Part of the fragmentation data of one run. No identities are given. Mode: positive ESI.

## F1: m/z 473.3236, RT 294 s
80.949	100
415.282	1
437.264	16
473.324	19

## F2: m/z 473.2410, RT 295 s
80.949	100
165.091	1
415.282	2
437.264	16
473.242	9

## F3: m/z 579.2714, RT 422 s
123.042	2
142.939	19
164.921	100
279.288	1

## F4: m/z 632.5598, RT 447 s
66.192	3
77.383	5
77.387	7
218.406	3
227.559	3
309.544	13
309.578	4
451.597	3
614.543	12
632.560	100

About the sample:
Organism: Mus musculus
Instrument: Q Exactive
Preparation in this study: Fecal extracts and synthetic bile acid standards analysed by LC-MS/MS on a Q Exactive; some samples spiked with standards at 0.3 uM.
Material: feces
Treatment: no spike-in
Genotype: ApoE knockout
Data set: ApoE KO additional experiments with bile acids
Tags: Fecal, Mice, Bile acids
Repository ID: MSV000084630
